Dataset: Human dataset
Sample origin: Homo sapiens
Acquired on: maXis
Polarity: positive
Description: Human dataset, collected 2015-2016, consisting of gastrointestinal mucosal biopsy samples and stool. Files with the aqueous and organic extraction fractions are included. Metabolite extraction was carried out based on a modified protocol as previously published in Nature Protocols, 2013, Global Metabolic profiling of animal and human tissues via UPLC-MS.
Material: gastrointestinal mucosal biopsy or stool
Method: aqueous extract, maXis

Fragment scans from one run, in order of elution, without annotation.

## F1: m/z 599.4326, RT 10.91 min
111.045 7
166.092 7
175.131 12
184.890 6
314.791 7
319.193 90
320.198 23
335.218 7
337.203 100
338.203 28
343.193 11
346.249 7
355.217 9
447.282 8
464.327 7
496.045 7
521.964 6
563.368 7

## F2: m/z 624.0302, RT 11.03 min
331.954 2
393.969 5
413.976 2
415.970 3
455.990 3
475.992 4
477.987 6
540.006 13
541.011 2
558.014 6
622.029 100
624.033 3

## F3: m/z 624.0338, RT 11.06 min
331.953 2
393.970 3
415.968 2
455.986 4
475.992 4
477.989 6
540.005 16
541.008 2
558.015 5
622.029 100
624.030 3

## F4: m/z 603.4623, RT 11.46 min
221.145 5
319.193 6
320.200 6
321.209 100
322.208 19
323.199 7
333.206 4
337.205 8
338.201 5
339.167 5
339.220 95
340.225 17
341.224 9
352.099 4
357.229 32
358.239 12
408.954 5
471.244 5

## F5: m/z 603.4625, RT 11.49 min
176.142 4
198.996 4
227.176 4
243.203 4
305.227 4
320.192 6
321.208 31
322.211 13
337.201 9
339.219 100
340.224 13
341.232 5
357.232 21
357.271 6
358.239 8
382.721 4
420.280 4
477.104 4

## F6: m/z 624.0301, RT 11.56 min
331.953 3
393.970 5
413.978 3
415.969 3
455.988 3
475.992 4
477.989 9
540.006 18
541.010 2
558.017 6
622.028 100
624.032 2

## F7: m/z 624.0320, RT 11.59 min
393.970 5
413.976 4
415.971 3
455.985 3
475.992 4
477.989 6
540.005 15
541.006 3
558.016 6
622.029 100
624.035 3

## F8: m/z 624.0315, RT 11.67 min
393.970 3
413.973 3
455.987 3
475.992 3
477.988 5
540.005 13
541.008 2
558.016 5
622.028 100
624.035 3

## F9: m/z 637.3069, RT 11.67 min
147.118 12
163.021 18
239.042 16
241.057 9
246.973 15
337.024 29
338.021 19
393.086 21
394.086 10
468.010 10
469.110 19
488.671 9
525.172 44
526.181 13
581.237 100
582.238 34
635.427 9
637.308 30

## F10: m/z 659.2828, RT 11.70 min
136.077 8
138.050 10
188.106 9
274.827 8
332.219 8
332.759 8
340.174 9
354.171 9
395.009 10
414.028 9
438.265 8
447.287 13
498.713 8
500.933 9
514.959 9
565.726 9
620.059 9
659.285 100

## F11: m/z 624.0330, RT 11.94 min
331.952 3
393.969 3
413.974 2
415.972 2
455.986 4
475.990 4
477.990 7
540.006 15
541.007 3
558.013 5
622.029 100
624.030 2

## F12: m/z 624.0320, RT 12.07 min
393.971 3
413.977 3
415.972 2
455.989 2
475.992 3
477.989 5
540.005 11
558.016 4
622.030 100
624.034 2

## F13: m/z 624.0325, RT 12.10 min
393.971 3
413.977 2
415.971 2
455.989 3
475.989 4
477.988 6
540.004 17
541.007 3
558.015 5
622.028 100
624.033 3

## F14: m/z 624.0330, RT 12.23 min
331.951 3
393.970 4
413.977 2
415.970 2
455.986 4
475.993 4
477.988 5
540.006 14
541.006 2
558.018 5
622.029 100
624.032 3

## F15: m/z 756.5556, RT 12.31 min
184.073 100
185.076 4
325.215 3
337.275 3
339.286 3
360.968 3
367.726 3
436.197 3
447.071 2
458.500 4
470.510 3
473.195 3
484.373 3
497.949 3
508.673 3
512.396 3
550.699 2
756.555 40

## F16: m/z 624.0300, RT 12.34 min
331.952 3
393.969 4
413.976 3
415.972 2
455.986 3
475.993 5
477.987 5
540.004 15
558.015 4
622.028 100
624.034 3

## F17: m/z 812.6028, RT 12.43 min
125.003 6
146.984 6
184.074 100
185.070 9
207.995 23
235.100 7
342.321 6
502.324 10
504.593 6
528.304 7
544.305 7
605.551 9
625.617 7
627.518 16
630.554 13
655.019 6
809.574 9
812.605 10

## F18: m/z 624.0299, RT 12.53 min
331.952 2
393.972 3
455.985 3
475.993 4
477.989 5
540.004 12
558.014 5
622.028 100
624.033 3

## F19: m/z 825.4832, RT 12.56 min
95.085 14
146.986 15
184.073 49
217.112 12
248.144 13
264.264 13
286.264 14
305.978 100
306.983 30
374.743 13
440.418 12
477.177 14
525.247 13
557.717 13
559.001 12
560.526 14
700.209 12
825.479 26

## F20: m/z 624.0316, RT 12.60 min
331.953 2
393.970 5
413.975 3
415.971 3
455.984 4
475.994 5
477.988 5
540.005 16
541.006 2
558.015 6
622.029 100
624.031 3

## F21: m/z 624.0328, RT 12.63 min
393.970 4
413.976 2
415.972 2
455.987 4
475.991 4
477.988 7
540.007 16
558.016 5
622.029 100
624.033 3

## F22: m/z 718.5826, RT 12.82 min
184.074 92
252.264 31
254.247 17
264.265 72
265.266 18
266.283 20
272.254 37
284.292 46
302.308 14
518.497 45
519.487 18
520.504 31
521.514 14
536.498 29
538.518 100
539.515 23
556.526 37
557.534 21

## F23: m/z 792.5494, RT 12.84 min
98.986 9
139.145 10
153.128 11
155.010 16
184.073 49
185.074 21
264.271 9
265.249 13
266.258 10
267.264 26
284.807 12
352.281 24
354.300 11
421.272 14
605.548 100
606.550 75
607.552 33
677.944 9

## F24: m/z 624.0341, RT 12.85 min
331.953 2
393.971 4
413.975 2
415.971 2
455.985 4
475.995 2
477.989 6
540.005 14
541.009 3
558.014 6
622.029 100
624.031 3

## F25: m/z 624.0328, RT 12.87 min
331.952 3
393.968 5
413.976 2
415.975 3
455.986 4
475.992 4
477.988 6
540.005 13
541.008 3
558.015 5
622.029 100
624.033 2

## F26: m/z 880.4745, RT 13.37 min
131.088 9
147.998 9
164.924 9
176.996 10
226.289 10
283.019 11
305.980 100
306.981 26
307.978 20
413.158 9
465.232 13
485.140 9
518.084 9
518.492 9
556.454 9
582.209 10
714.479 10
880.471 62

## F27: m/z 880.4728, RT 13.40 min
70.040 7
104.109 8
117.087 7
146.978 7
266.017 7
270.886 7
278.940 9
283.015 11
288.971 6
293.986 7
303.984 6
305.981 100
306.983 14
307.976 9
343.836 7
523.143 7
538.683 7
880.467 48

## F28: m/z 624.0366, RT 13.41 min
393.970 3
455.986 2
475.993 5
477.987 5
540.006 12
558.017 3
622.029 100
624.032 2

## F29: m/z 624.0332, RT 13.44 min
393.970 3
415.970 2
455.986 2
475.994 3
477.988 6
540.005 13
541.006 3
558.015 6
622.029 100
624.036 2

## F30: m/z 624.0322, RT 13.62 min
331.952 2
393.971 4
413.976 2
415.969 3
455.988 2
475.990 4
477.988 6
540.006 16
558.016 4
622.029 100
624.029 3

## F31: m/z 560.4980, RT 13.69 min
138.950 6
177.163 5
184.885 5
207.205 5
237.051 6
238.244 4
240.242 4
250.252 4
253.135 5
257.798 5
264.267 4
369.234 5
398.306 6
405.215 4
417.343 4
523.575 4
558.436 4
560.497 100

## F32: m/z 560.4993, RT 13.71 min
176.991 6
191.957 4
217.209 5
265.274 7
280.271 5
362.982 4
383.430 5
440.012 4
447.243 6
493.862 4
502.194 4
522.259 4
534.188 4
552.353 4
556.678 4
556.852 6
557.383 4
560.496 100

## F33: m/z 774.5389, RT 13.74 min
120.966 14
164.006 34
184.073 100
185.076 16
203.177 17
294.310 16
307.296 25
385.266 29
386.275 19
387.286 42
392.287 26
445.275 16
630.547 16
633.510 20
731.500 56
732.501 35
772.558 17
774.538 61

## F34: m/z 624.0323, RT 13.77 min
289.943 2
331.955 3
393.970 3
413.976 2
415.971 2
455.987 4
475.993 4
477.990 5
540.004 14
541.006 4
558.015 5
622.029 100
624.030 3

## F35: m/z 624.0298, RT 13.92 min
331.952 3
393.971 5
415.969 3
455.987 3
475.993 3
477.990 5
540.005 14
558.018 6
622.029 100
624.032 2

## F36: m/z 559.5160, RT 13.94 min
133.984 4
151.150 4
183.058 4
184.893 4
185.882 3
190.895 4
204.145 5
233.148 3
269.822 5
272.270 5
273.082 3
385.788 3
405.304 5
471.270 3
513.388 5
516.966 4
543.516 6
559.513 100

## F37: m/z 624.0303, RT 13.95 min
289.943 2
331.955 2
351.959 2
393.971 3
413.975 3
415.972 3
455.984 3
475.992 3
477.989 6
540.005 14
541.007 3
558.017 5
622.029 100
624.036 4

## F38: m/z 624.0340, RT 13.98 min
331.953 2
351.959 2
393.973 4
413.974 2
415.971 3
455.988 4
475.993 4
477.990 5
540.006 11
541.009 3
558.015 6
622.030 100
624.032 3

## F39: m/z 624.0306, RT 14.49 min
393.969 2
413.977 3
415.975 4
455.986 5
475.996 5
477.988 5
540.005 15
541.007 3
558.015 5
622.029 100
624.029 3

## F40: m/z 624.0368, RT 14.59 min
311.944 3
331.951 3
373.961 2
393.971 4
413.981 3
415.975 2
455.984 4
475.996 5
477.992 7
540.004 13
558.018 7
622.029 100
624.032 2

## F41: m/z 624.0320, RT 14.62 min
267.945 2
331.953 4
353.956 3
393.973 5
413.971 2
415.971 3
455.990 4
475.997 3
477.985 7
540.005 14
541.006 3
558.017 5
622.029 100
624.029 6

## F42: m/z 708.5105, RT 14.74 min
383.135 7
439.206 16
440.206 7
441.200 4
495.265 100
496.266 23
497.268 10
551.326 90
552.327 34
553.335 12
607.390 78
608.394 32
609.391 7
613.422 4
663.452 60
664.453 27
665.455 10
706.956 4

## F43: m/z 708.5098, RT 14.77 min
186.127 7
439.204 32
440.204 15
492.320 7
495.265 70
496.271 39
497.263 8
499.282 7
551.328 89
552.332 33
553.331 8
607.392 100
608.402 32
609.394 8
609.413 9
663.452 50
664.450 27
665.467 9

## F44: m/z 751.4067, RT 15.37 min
129.990 8
308.954 7
334.741 8
346.987 8
416.170 8
474.209 8
571.707 12
642.390 7
693.352 11
695.329 9
698.800 8
709.381 100
709.494 7
710.389 68
711.387 65
711.684 9
712.384 44
713.391 11

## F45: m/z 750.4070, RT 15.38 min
117.957 7
157.174 7
158.963 7
175.108 7
351.241 8
441.245 9
445.288 9
612.988 8
653.348 8
669.437 7
709.375 100
709.480 7
710.380 42
711.379 58
712.373 26
713.401 8
724.982 7
737.813 8

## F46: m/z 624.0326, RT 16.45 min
393.971 3
415.972 2
455.986 4
475.991 4
477.988 6
540.004 12
541.010 2
558.015 5
622.029 100
624.035 3

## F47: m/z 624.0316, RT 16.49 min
331.953 3
393.969 3
413.976 2
415.972 2
455.985 3
475.992 3
477.989 6
540.005 14
541.006 2
558.013 4
622.029 100
624.031 2

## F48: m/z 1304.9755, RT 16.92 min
306.328 10
480.708 9
581.995 11
621.981 9
622.027 18
683.946 16
685.943 29
701.955 100
702.952 32
703.955 39
711.956 28
713.954 18
977.014 9
1000.430 10
1005.599 10
1096.441 12
1140.399 11
1219.004 9

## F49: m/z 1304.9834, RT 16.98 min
165.940 9
234.889 9
248.897 11
456.333 9
591.178 18
616.292 12
617.943 9
622.021 12
622.033 33
683.936 14
685.942 16
701.958 100
702.962 22
703.959 23
704.966 27
711.944 19
712.956 12
1000.336 10

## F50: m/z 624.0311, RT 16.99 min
393.970 3
415.971 2
455.985 3
475.992 3
477.987 5
540.004 13
558.016 4
622.028 100
624.031 3

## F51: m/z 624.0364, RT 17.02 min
393.973 3
413.980 2
455.990 2
475.996 3
477.992 4
540.009 12
558.018 4
622.034 100
624.038 2
